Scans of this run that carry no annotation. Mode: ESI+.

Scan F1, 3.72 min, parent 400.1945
<mz_values>400.1926 340.1729 163.0388 339.1697 253.1046 251.0883 263.1246 252.1010 251.1242 86.0602 199.0936 297.1305 250.0854 142.0857 198.0898 233.0983 382.1819 250.1220 225.1096</mz_values>
<intensity_values>100 93 21 9 8 8 6 4 4 4 4 4 4 4 3 3 2 2 2</intensity_values>

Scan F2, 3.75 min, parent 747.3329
<mz_values>747.3320 341.1855 729.3213 163.0388 711.3182 503.2406 745.5869 393.0504 300.1984 142.0019 116.9728</mz_values>
<intensity_values>100 52 22 7 6 5 4 3 2 2 2</intensity_values>

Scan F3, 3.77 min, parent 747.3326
<mz_values>747.3307 341.1852 729.3210 711.3098 503.2382 323.1765 394.9510 725.5392 231.1913 163.0391 463.2331</mz_values>
<intensity_values>100 58 20 12 7 5 3 3 2 2 2</intensity_values>

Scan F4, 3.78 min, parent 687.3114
<mz_values>687.3124 383.1960 311.1743 341.1846 491.2343 389.1718 633.2909 498.6635 473.2213 639.9924 527.7949 90.9203</mz_values>
<intensity_values>100 27 20 6 5 4 4 3 3 3 3 3</intensity_values>

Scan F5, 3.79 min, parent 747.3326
<mz_values>747.3317 341.1852 729.3252 503.2399 711.3127 383.1959 341.2237 745.7072 323.1759 547.6722 566.2178 613.1907 357.1810 315.7468 93.8761</mz_values>
<intensity_values>100 49 18 7 7 5 4 3 3 3 3 2 2 2 2</intensity_values>

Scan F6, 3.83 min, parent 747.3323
<mz_values>747.3314 341.1853 729.3191 503.2399 711.3098 351.1691 323.1770 591.2842 357.1787 339.8289 579.9780 731.1473 453.5442 609.1489 127.9860 387.1107 454.0671 433.2010 730.0020 350.0743 82.9212</mz_values>
<intensity_values>100 60 18 8 5 4 2 2 2 2 2 2 2 2 2 2 2 2 2 2 2</intensity_values>

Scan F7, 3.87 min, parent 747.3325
<mz_values>747.3315 341.1850 729.3196 711.3098 503.2376 351.1702 585.2044 323.1745 383.1986 144.9151 82.9927 232.1533 215.0193</mz_values>
<intensity_values>100 49 19 6 5 4 3 2 2 2 2 2 2</intensity_values>

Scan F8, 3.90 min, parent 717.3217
<mz_values>717.3210 341.1851 311.1743 699.3077 503.2407 323.1744 485.2307 147.8452 154.0853 136.0754 604.7698</mz_values>
<intensity_values>100 25 12 3 3 2 2 1 1 1 1</intensity_values>

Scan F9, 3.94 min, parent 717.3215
<mz_values>717.3206 341.1850 311.1745 699.3084 197.0804 503.2378 681.3013 127.0393 359.1959 473.2245 555.5209 620.9138 293.1630 420.4918 193.0871 499.8669 375.8942 77.9516 55.9955 77.9570 80.9609 64.9142</mz_values>
<intensity_values>100 19 14 9 5 4 3 3 2 2 2 2 2 2 2 2 2 1 1 1 1 1</intensity_values>

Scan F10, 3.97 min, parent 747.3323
<mz_values>747.3326 341.1851 729.3217 503.2379 323.1751 711.3138 383.1948 387.1911 591.2933 389.2035 359.1964 195.2157 721.3577 210.1126 140.9154 181.0856</mz_values>
<intensity_values>100 34 10 7 4 4 2 2 2 2 1 1 1 1 1 1</intensity_values>

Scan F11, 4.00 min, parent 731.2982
<mz_values>341.1852 391.2006 331.1793 573.2799 359.1970 499.2444 167.0698 367.2015 713.3104 569.2867 371.1971 305.1645 341.1434 175.0756 325.1548 353.1837 503.2363 248.1327 696.0289 176.0782 193.0851 307.1452 186.0376 343.1997 79.9493</mz_values>
<intensity_values>100 55 48 16 7 6 5 5 5 5 4 4 4 4 3 3 3 3 3 3 3 3 3 2 2</intensity_values>

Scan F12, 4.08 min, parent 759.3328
<mz_values>759.3316 383.1957 341.1860 741.3200 323.1725 545.2487 563.2598 339.2078 546.2589 743.8156 224.1627 634.3634 157.9914 144.9853</mz_values>
<intensity_values>100 73 26 7 6 4 4 3 3 3 3 3 3 3</intensity_values>

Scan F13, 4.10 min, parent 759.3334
<mz_values>759.3315 383.1957 341.1853 323.1754 545.2482 741.3127 401.2073 699.3093 563.2576 355.2007 371.1982 341.1437 179.0701 157.9005 305.1869</mz_values>
<intensity_values>100 80 40 8 6 5 4 4 3 3 2 2 2 2 2</intensity_values>

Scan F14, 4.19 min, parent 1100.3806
<mz_values>207.0648 177.0543 369.1173 355.1164 325.1059 175.0385 373.1273 201.0546 337.1071 179.0700 145.0283</mz_values>
<intensity_values>100 29 25 11 7 7 6 6 4 4 2</intensity_values>

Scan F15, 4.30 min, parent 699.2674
<mz_values>699.2778 383.1955 681.2641 323.1744 137.0232 663.2532 545.2482 537.2616 639.2532 293.1629 467.2151 305.1627 621.2412 311.1742 339.1673 174.0907 136.0751 198.0907 295.1794 139.0383 179.0696 341.1833 252.1001 459.1871 85.0285 337.1916 207.0637</mz_values>
<intensity_values>100 51 47 12 7 5 5 4 3 3 3 3 3 2 2 2 2 2 2 1 1 1 1 1 1 1 1</intensity_values>

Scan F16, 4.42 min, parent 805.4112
<mz_values>325.1903 308.1638 307.1799 290.1531 228.1015 186.0907 110.0966 280.1693 160.0754 254.1171</mz_values>
<intensity_values>100 95 51 14 4 3 3 3 2 2</intensity_values>

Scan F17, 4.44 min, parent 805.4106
<mz_values>325.1905 308.1640 307.1795 290.1546 745.5856 228.1014 110.0969 160.0754 210.0911 280.1690 108.0814</mz_values>
<intensity_values>100 58 29 7 3 3 3 2 2 2 2</intensity_values>

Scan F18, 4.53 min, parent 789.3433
<mz_values>789.3420 383.1958 771.3325 323.1752 711.3110 545.2478 753.3228 485.2271 181.0856</mz_values>
<intensity_values>100 99 17 14 10 10 8 4 2</intensity_values>

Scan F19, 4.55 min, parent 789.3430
<mz_values>383.1956 789.3417 771.3337 323.1756 545.2501 711.3040 485.2273 753.3232 208.0241</mz_values>
<intensity_values>100 84 13 8 6 5 3 2 2</intensity_values>

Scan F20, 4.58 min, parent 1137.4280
<mz_values>1137.4269 207.0649 751.3057 369.1173 1109.3937 383.1963 769.3173 733.2924 708.2635 1094.3707 1119.4211 723.2784 561.2607 741.2896 175.0395 648.2474 691.2838 168.1018</mz_values>
<intensity_values>100 81 25 14 13 13 12 7 4 4 4 4 3 3 2 2 2 2</intensity_values>

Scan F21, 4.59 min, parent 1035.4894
<mz_values>531.2328 514.2064 352.1535 340.1535 334.1426 369.1802 144.0804 322.1426 351.1688 308.1270 320.1274 282.1129 165.0543</mz_values>
<intensity_values>100 91 16 10 9 8 6 5 4 3 3 2 2</intensity_values>

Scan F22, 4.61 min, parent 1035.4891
<mz_values>531.2324 514.2064 352.1540 369.1803 334.1429 340.1535 144.0808 351.1695 322.1425 320.1288 996.4216 734.1758 165.0538 376.8089 158.0959 429.4880 710.9937 458.4658 217.8162 750.6193 737.4705 152.9499 73.0944 71.9685</mz_values>
<intensity_values>100 84 16 10 9 6 6 6 4 3 3 3 3 3 3 3 3 3 3 3 2 2 2 2</intensity_values>

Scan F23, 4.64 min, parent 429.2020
<mz_values>429.1988 397.1740 220.0962 261.1229 218.0807 353.1501 369.1783 397.2137 299.1373 210.1111 273.1205 178.0854</mz_values>
<intensity_values>100 40 13 3 2 2 2 1 1 1 1 1</intensity_values>

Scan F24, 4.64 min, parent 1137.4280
<mz_values>383.1956 1137.4253 751.3080 561.2589 207.0648 769.3176 708.2661 1109.3918 607.2642 216.1021 741.2873 726.2752 1094.3840 723.2721 733.2943</mz_values>
<intensity_values>100 52 14 11 9 8 5 5 3 3 3 3 2 2 2</intensity_values>

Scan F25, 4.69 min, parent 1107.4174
<mz_values>1107.4147 751.3057 561.2596 769.3130 383.1954 177.0538 708.2603 1079.3824 607.2632 207.0648 726.2770 733.2952 741.2894 1089.4109 1064.3759 648.2432 723.2725 168.1017 721.2986 739.3081 353.1861 529.2341 145.0281 531.2485 518.2188 606.2595 589.2513 564.2154 321.0961 701.2624 848.3383 533.2355 590.8213 80.9705 325.2849 116.9625</mz_values>
<intensity_values>100 21 14 11 9 8 7 6 5 4 4 3 3 3 3 3 3 2 2 2 2 2 2 2 2 2 2 1 1 1 1 1 1 1 1 1</intensity_values>

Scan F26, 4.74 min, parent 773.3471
<mz_values>773.3457 383.1940 411.2282 611.2982 207.0648 385.2104 139.0386 413.2066 351.2072 355.1995 325.1900 208.0681 353.1865 747.0109 347.8506 573.2723 220.7452 244.9986 472.1749 156.0205 68.9683 71.0540</mz_values>
<intensity_values>100 19 16 11 11 10 8 8 7 6 5 4 4 3 3 3 3 3 3 2 2 2</intensity_values>

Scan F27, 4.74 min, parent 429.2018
<mz_values>429.1986 397.1740 220.0964 261.1219 299.1374 353.1479 218.0800 273.1224 369.1791 210.1119 178.0852 220.0753</mz_values>
<intensity_values>100 38 14 3 2 2 2 1 1 1 1 1</intensity_values>

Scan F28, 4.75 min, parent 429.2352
<mz_values>397.1731 220.0963 261.1222 353.1489 299.1382 218.0806 210.1121 327.1700</mz_values>
<intensity_values>100 28 8 6 5 3 3 2</intensity_values>

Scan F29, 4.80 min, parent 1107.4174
<mz_values>1107.4147 207.0648 531.2484 383.1929 721.2957 739.3060 369.1179 353.1849 383.2353 703.2888 745.7341 745.6181 175.0388 559.2458 989.3521 499.9545 836.1873 232.8908 569.6000 99.9931</mz_values>
<intensity_values>100 48 28 23 17 12 9 8 6 3 3 3 2 2 2 2 2 1 1 1</intensity_values>

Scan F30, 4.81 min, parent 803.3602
<mz_values>803.3580 441.2372 383.1953 165.0909 641.3035 443.2165 415.2219 397.2125 781.2209 525.9946 275.0903 118.0964 62.0920</mz_values>
<intensity_values>100 15 13 10 7 7 7 5 4 4 4 3 3</intensity_values>

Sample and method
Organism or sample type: Hedera canariensis
Mass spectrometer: Orbitrap Fusion
Setting: botanical garden, adult live plants
Material: stem
Title: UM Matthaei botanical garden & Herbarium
